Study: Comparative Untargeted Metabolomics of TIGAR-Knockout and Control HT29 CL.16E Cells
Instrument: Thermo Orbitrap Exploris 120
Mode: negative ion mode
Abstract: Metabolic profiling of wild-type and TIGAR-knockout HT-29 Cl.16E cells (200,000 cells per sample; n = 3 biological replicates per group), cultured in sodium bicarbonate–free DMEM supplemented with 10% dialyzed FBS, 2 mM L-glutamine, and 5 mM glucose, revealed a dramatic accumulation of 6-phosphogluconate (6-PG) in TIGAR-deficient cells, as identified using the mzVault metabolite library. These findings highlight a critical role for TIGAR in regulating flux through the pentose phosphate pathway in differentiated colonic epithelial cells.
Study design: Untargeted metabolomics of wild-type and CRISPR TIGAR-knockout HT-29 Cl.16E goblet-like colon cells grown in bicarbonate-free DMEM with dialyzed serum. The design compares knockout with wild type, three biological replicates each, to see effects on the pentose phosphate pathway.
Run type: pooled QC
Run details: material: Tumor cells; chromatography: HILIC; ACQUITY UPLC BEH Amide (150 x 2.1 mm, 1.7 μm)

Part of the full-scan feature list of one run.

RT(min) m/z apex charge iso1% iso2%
5.17 299.026 5.1e5 - - -
5.17 311.019 4.9e5 - - -
5.17 497.057 4.6e5 - - -
5.18 112.961 2.1e6 - - -
5.18 402.028 1.6e6 - - -
5.18 120.032 1.5e6 - - -
5.18 174.937 1.1e6 - - -
5.18 628.556 7.6e5 - - -
5.18 267.029 6.5e5 - - -
5.18 252.915 5.1e5 - - -
5.18 166.975 4.4e5 - - -
5.18 160.038 4.4e5 - - -
5.18 344.005 4.4e5 - - -
5.18 324.051 4.1e5 - - -
5.18 163.025 4.0e5 - - -
5.18 326.066 9.8e5 - - -
5.18 496.073 8.1e5 - - -
5.18 225.052 7.2e5 - - -
5.18 317.099 6.8e5 - - -
5.18 291.083 6.8e5 - - -
5.18 650.037 6.7e5 - - -
5.18 312.856 5.0e5 - - -
5.18 309.856 4.8e5 - - -
5.18 108.013 4.8e5 - - -
5.18 75.009 4.5e5 - - -
5.18 209.030 4.2e5 - - -
5.19 194.906 3.4e6 - - -
5.19 561.108 2.9e6 - - -
5.19 203.067 7.1e5 - - -
5.19 226.996 6.9e5 - - -
5.19 195.906 5.4e5 - - -
5.19 240.871 5.1e5 - - -
5.19 272.883 4.7e5 - - -
5.19 237.871 4.5e5 - - -
5.19 270.073 4.1e5 - - -
5.19 310.855 3.9e5 - - -
5.19 88.988 2.6e6 - - -
5.19 116.929 1.0e6 - - -
5.19 333.059 7.4e5 - - -
5.19 406.092 5.5e5 - - -
5.19 268.058 5.1e5 - - -
5.19 609.129 4.2e5 - - -
5.20 74.025 1.5e6 - - -
5.20 286.050 1.3e6 - - -
5.20 164.039 8.7e5 1 16 -
5.20 272.054 6.1e5 - - -
5.20 195.051 4.9e5 - - -
5.20 552.108 1.8e6 1 22 12
5.20 154.947 1.5e6 - - -
5.20 172.958 1.3e6 - - -
5.20 508.118 1.1e6 1 22 -
5.20 196.994 7.2e5 - - -
5.21 115.004 2.0e6 - - -
5.21 585.106 1.4e6 - - -
5.21 350.102 4.9e5 - - -
5.22 346.055 2.6e6 1 11 -
5.22 224.068 1.5e6 1 12 -
5.22 252.063 5.1e5 - - -
5.22 281.058 2.1e6 2 19 -
5.22 302.045 9.8e5 - - -
5.23 535.037 2.6e6 1 17 -
5.23 115.004 2.3e6 - - -
5.23 274.104 1.5e6 1 11 -
5.23 394.056 1.3e6 1 12 -
5.23 586.060 1.2e6 1 21 -
5.23 160.062 8.9e5 - - -
5.23 229.083 7.2e5 - - -
5.23 256.040 4.4e5 - - -
5.23 258.055 4.1e5 - - -
5.23 78.959 3.2e6 - - -
5.23 88.040 1.9e6 - - -
5.23 306.048 6.1e5 - - -
5.23 231.968 5.5e5 - - -
5.23 459.059 5.4e5 - - -
5.23 296.056 4.6e5 - - -
5.24 153.991 1.3e6 - - -
5.24 198.017 8.1e5 - - -
5.24 259.022 6.3e5 - - -
5.24 254.078 5.9e5 - - -
5.25 246.968 2.5e6 - - -
5.25 228.958 2.2e6 - - -
5.25 174.947 2.1e6 - - -
5.25 324.946 2.0e6 1 12 -
5.25 309.040 1.0e6 - - -
5.25 352.045 9.2e5 1 15 -
5.25 154.012 5.7e5 - - -
5.25 473.081 4.3e5 - - -
5.25 398.955 1.8e6 - - -
5.25 268.916 1.7e6 1 13 -
5.25 380.944 1.2e6 - - -
5.25 603.075 1.2e6 1 36 -
5.25 588.106 8.9e5 1 29 -
5.25 562.092 8.6e5 - - -
5.25 491.085 6.7e5 - - -
5.25 565.091 5.5e5 - - -
5.25 736.122 4.9e5 - - -
5.25 323.989 4.3e5 - - -
5.25 283.556 4.2e5 - - -
5.26 98.956 2.4e6 - - -
5.26 297.003 1.5e6 - - -
5.26 253.014 1.2e6 - - -
5.26 338.049 1.0e6 1 17 -
5.26 260.041 1.0e6 - - -
5.26 343.069 8.6e5 - - -
5.26 341.004 5.2e5 - - -
5.26 346.893 5.2e5 - - -
5.26 268.013 4.7e5 - - -
5.27 266.958 3.0e6 - - -
5.27 326.925 1.4e6 - - -
5.27 308.914 6.4e5 - - -
5.27 268.974 8.1e5 - - -
5.28 258.038 3.2e6 1 19 -
5.28 93.021 8.4e5 - - -
5.28 409.065 7.4e5 - - -
5.28 569.123 4.2e5 - - -
5.28 261.055 4.1e5 - - -
5.28 621.085 2.1e6 1 13 -
5.28 227.067 1.4e6 - - -
5.28 175.937 1.2e6 - - -
5.28 661.091 1.0e6 1 30 -
5.28 635.122 5.9e5 - - -
5.28 79.957 5.1e5 - - -
5.28 733.089 4.9e5 - - -
5.28 183.077 4.6e5 - - -
5.29 711.108 3.2e6 1 25 9
5.29 289.068 2.0e6 1 9 -
5.29 322.044 1.9e6 - - -
5.29 176.934 1.4e6 - - -
5.29 290.088 1.1e6 - - -
5.29 253.914 1.0e6 - - -
5.29 189.052 7.9e5 - - -
5.29 418.023 5.2e5 - - -
5.29 441.037 4.4e5 - - -
5.29 212.981 1.7e6 - - -
5.29 254.911 1.0e6 - - -
5.29 330.892 8.2e5 1 16 -
5.29 121.030 4.6e5 - - -
5.29 319.016 4.6e5 - - -
5.30 283.060 8.7e5 - - -
5.30 232.883 4.4e5 - - -
5.31 216.909 2.8e6 - - -
5.31 118.942 1.0e6 - - -
5.31 336.859 5.1e5 - - -
5.31 762.058 4.9e5 - - -
5.31 259.839 4.2e5 - - -
5.31 97.959 1.4e6 - - -
5.31 236.884 1.1e6 - - -
5.31 196.932 7.1e5 - - -
5.31 176.917 6.7e5 - - -
5.31 79.957 6.6e5 - - -
5.31 195.927 6.2e5 - - -
5.32 451.044 3.1e6 1 11 8
5.32 156.927 1.9e6 - - -
5.32 433.095 5.8e5 - - -
5.32 311.029 5.5e5 - - -
5.32 296.914 4.5e5 - - -
5.33 326.979 3.3e6 - - -
5.33 420.996 1.6e6 - - -
5.33 85.029 9.0e5 - - -
5.33 432.993 7.8e5 - - -
5.33 663.015 7.3e5 - - -
5.33 663.086 7.3e5 - - -
5.33 399.095 6.3e5 - - -
5.33 684.998 5.7e5 - - -
5.33 229.083 4.7e5 - - -
5.33 157.014 4.3e5 - - -
5.33 470.978 3.3e6 1 15 -
5.33 323.029 2.5e6 1 11 16
5.33 488.989 1.4e6 - - -
5.33 453.018 1.4e6 1 14 -
5.33 136.965 8.3e5 - - -
5.33 129.019 7.0e5 - - -
5.33 259.013 6.7e5 - - -
5.34 587.030 3.4e6 1 19 -
5.34 691.165 2.1e6 1 35 10
5.34 111.020 2.0e6 - - -
5.34 114.056 1.5e6 - - -
5.34 522.042 1.2e6 1 26 -
5.34 901.080 7.6e5 - - -
5.34 603.003 6.9e5 - - -
5.34 175.025 4.8e5 - - -
5.35 543.064 1.6e6 1 15 -
5.35 512.999 1.5e6 - - -
5.35 306.040 1.5e6 - - -
5.35 667.129 1.1e6 1 25 -
5.35 643.024 9.2e5 1 21 -
5.35 880.174 8.3e5 1 44 -
5.35 637.080 8.1e5 - - -
5.35 485.059 7.1e5 - - -
5.35 490.946 6.5e5 - - -
5.35 635.139 6.2e5 - - -
5.35 215.067 5.5e5 - - -
5.35 240.976 5.5e5 - - -
5.35 241.012 5.4e5 - - -
5.35 350.999 5.2e5 - - -
5.35 604.059 4.5e5 - - -
5.35 113.024 4.1e5 - - -
5.35 166.975 4.1e5 - - -
5.35 96.020 3.9e5 - - -
5.35 335.026 2.2e6 1 14 -
5.35 453.033 1.8e6 - - -
5.35 138.980 1.5e6 - - -
5.35 649.078 1.2e6 - - -
5.35 543.009 1.1e6 - - -
5.35 93.021 1.0e6 - - -
5.35 373.011 5.9e5 - - -
5.35 535.037 5.7e5 - - -
5.35 143.046 5.0e5 - - -
5.35 524.998 4.5e5 - - -
5.36 89.024 9.1e5 - - -
5.36 337.035 7.9e5 - - -
5.36 618.113 6.7e5 - - -
5.36 259.057 6.1e5 - - -
5.36 562.092 6.1e5 - - -
5.36 216.957 5.5e5 - - -
5.36 467.079 4.8e5 - - -
5.36 174.947 4.6e5 - - -
5.36 474.058 4.6e5 - - -
5.36 246.968 2.3e6 - - -
5.36 229.012 2.0e6 - - -
5.36 228.958 1.8e6 - - -
5.36 120.032 1.7e6 1 8 -
5.36 302.045 1.2e6 - - -
5.36 468.999 1.0e6 1 25 -
5.36 150.980 8.4e5 - - -
5.36 608.098 6.0e5 - - -
5.37 211.001 6.5e5 - - -
5.37 324.945 5.6e5 - - -
5.37 306.049 5.2e5 - - -
5.37 614.100 5.1e5 - - -
5.37 546.062 4.0e5 - - -
5.37 114.020 1.8e6 - - -
5.37 798.066 4.5e5 - - -
5.38 113.036 3.4e6 - - -
5.38 300.049 3.1e6 1 10 -
5.38 524.080 2.1e6 1 13 -
5.38 320.056 1.9e6 1 11 -
5.38 343.091 1.8e6 1 12 -
5.38 777.159 7.1e5 1 44 -
5.38 776.084 6.5e5 - - -
5.38 735.115 5.2e5 - - -
5.39 284.098 5.4e5 - - -
5.40 363.079 8.3e5 - - -
5.40 582.170 3.9e5 - - -
5.40 152.044 3.9e5 - - -
5.40 603.237 2.3e6 1 26 -
5.40 377.033 1.4e6 - - -
5.40 734.307 1.3e6 - - -
5.40 283.114 1.3e6 - - -
5.40 93.021 8.1e5 - - -
5.40 237.007 6.9e5 - - -
5.40 865.375 6.8e5 - - -
5.40 261.132 6.7e5 - - -
5.40 250.021 5.8e5 - - -
5.40 494.150 4.5e5 - - -
5.40 392.200 4.3e5 - - -
5.41 814.273 2.2e6 1 29 -
5.41 945.342 1.6e6 1 36 -
5.41 755.075 1.4e6 1 33 -
5.41 919.791 6.0e5 - - -
5.41 854.257 5.8e5 - - -
5.41 705.184 4.7e5 - - -
5.41 894.239 2.9e6 1 38 6
5.41 1025.308 1.4e6 1 32 -
5.41 574.116 9.7e5 - - -
5.41 959.774 5.0e5 2 64 -
5.41 308.006 4.6e5 - - -
5.42 120.981 3.1e6 - - -
5.42 868.687 6.2e5 - - -
5.42 828.704 4.3e5 - - -
5.42 999.756 4.1e5 2 99 -
5.43 232.010 2.2e6 1 7 -
5.43 403.053 2.1e6 1 9 -
5.43 443.046 1.8e6 - - -
5.43 70.234 1.3e6 - - -
5.43 785.152 8.8e5 1 23 -
5.43 271.984 7.6e5 - - -
5.43 211.026 6.9e5 - - -
5.43 974.707 5.7e5 - - -
5.43 934.222 5.5e5 - - -
5.43 614.089 1.2e6 1 16 -
5.43 158.925 1.0e6 - - -
5.43 908.671 7.6e5 1 21 -
5.43 621.038 4.7e5 - - -
5.43 996.185 4.5e5 - - -
5.43 803.153 4.2e5 - - -
5.43 712.066 4.1e5 - - -
5.43 102.970 4.0e5 - - -
5.44 654.082 1.6e6 1 16 -
5.44 120.032 1.5e6 - - -
5.44 288.006 1.3e6 - - -
5.44 311.977 9.7e5 - - -
5.44 446.070 9.4e5 - - -
5.44 200.947 8.0e5 - - -
5.44 948.652 6.1e5 - - -
5.44 1014.188 5.0e5 1 40 -
5.44 565.139 5.0e5 - - -
5.44 825.125 5.0e5 - - -
5.44 269.995 4.2e5 - - -
5.44 565.096 1.6e6 1 14 -
5.44 776.133 1.4e6 - - -
5.44 865.117 1.3e6 1 25 -
5.44 259.057 7.1e5 - - -
5.44 481.031 6.9e5 - - -
5.44 198.958 6.6e5 - - -
5.45 167.522 6.3e5 - - -
5.45 80.965 5.9e5 - - -
5.45 176.527 5.8e5 - - -
5.45 225.019 5.3e5 - - -
5.45 536.068 3.8e5 - - -
5.45 120.981 3.1e6 - - -
5.45 96.960 1.8e6 - - -
5.45 93.021 9.6e5 - - -
5.45 336.051 8.8e5 1 21 -
5.46 306.040 1.8e6 - - -
5.46 608.098 1.3e6 - - -
5.46 636.120 1.2e6 - - -
5.46 136.965 9.3e5 - - -
5.46 309.040 7.6e5 - - -
5.46 376.043 7.2e5 - - -
5.46 378.026 7.1e5 - - -
5.46 199.001 6.3e5 - - -
5.46 438.021 5.7e5 - - -
5.46 210.992 5.0e5 - - -
5.46 241.047 4.3e5 - - -
5.47 236.023 1.9e6 - - -
5.47 391.021 1.4e6 - - -
5.47 294.015 9.3e5 - - -
5.47 275.089 5.9e5 - - -
5.47 246.968 5.8e5 - - -
5.47 447.066 5.4e5 - - -
5.47 383.114 5.0e5 - - -
5.47 228.958 4.9e5 - - -
5.47 218.013 4.4e5 - - -
5.47 204.015 4.0e5 - - -
5.47 216.957 3.9e5 - - -
5.47 338.066 2.1e6 1 9 -
5.47 640.140 9.7e5 - - -
5.47 304.037 8.9e5 - - -
5.47 855.196 6.1e5 - - -
5.47 732.047 5.8e5 - - -
5.47 528.100 5.7e5 - - -
5.47 96.978 5.7e5 - - -
5.47 315.997 5.2e5 - - -
5.47 412.031 4.7e5 - - -
5.47 471.105 4.4e5 - - -
5.48 367.078 7.8e5 - - -
5.48 515.103 6.4e5 - - -
5.48 145.062 6.2e5 - - -
5.48 368.083 6.1e5 - - -
5.48 252.005 5.1e5 - - -
5.48 152.996 3.3e6 - - -
5.48 236.031 2.2e6 - - -
5.48 313.974 1.1e6 1 13 -
5.48 273.038 1.0e6 - - -
5.48 519.117 9.7e5 1 14 -
5.48 228.064 9.2e5 - - -
5.48 859.216 9.0e5 1 24 -
5.48 171.007 5.8e5 - - -
5.48 252.063 5.5e5 - - -
5.48 666.143 5.3e5 - - -
5.48 467.060 4.8e5 - - -
5.48 511.074 4.7e5 - - -
5.48 550.184 4.7e5 - - -
5.48 286.050 4.4e5 - - -
5.49 290.099 2.7e6 1 11 -
5.49 451.086 2.7e6 1 13 -
5.49 154.947 8.6e5 - - -
5.49 318.094 8.2e5 - - -
5.49 93.021 8.1e5 - - -
5.49 215.046 7.9e5 - - -
5.49 224.068 6.6e5 - - -
5.49 512.574 6.5e5 2 31 -
5.49 195.051 5.5e5 - - -
5.49 243.062 5.3e5 - - -
5.49 331.072 5.2e5 - - -
5.49 194.906 2.9e6 - - -
5.49 506.023 1.2e6 - - -
5.49 444.067 6.6e5 - - -
5.49 116.929 5.3e5 - - -
5.49 378.108 5.3e5 1 24 -
5.49 556.165 5.0e5 - - -
5.49 196.994 4.6e5 - - -
5.49 290.045 3.9e5 - - -
5.50 211.001 1.0e6 - - -
5.50 580.102 6.1e5 - - -
5.50 214.942 6.0e5 - - -
5.50 195.906 5.9e5 - - -
5.50 312.950 4.7e5 - - -
5.50 301.033 3.9e5 - - -
5.50 232.953 3.9e5 - - -
5.51 312.026 1.3e6 - - -
5.51 334.008 9.6e5 - - -
5.51 339.199 5.2e5 - - -
5.51 553.055 5.1e5 - - -
5.51 562.091 4.5e5 - - -
5.51 634.098 4.0e5 - - -
5.51 577.011 1.6e6 1 23 -
5.51 341.108 1.2e6 - - -
5.51 611.082 7.3e5 - - -
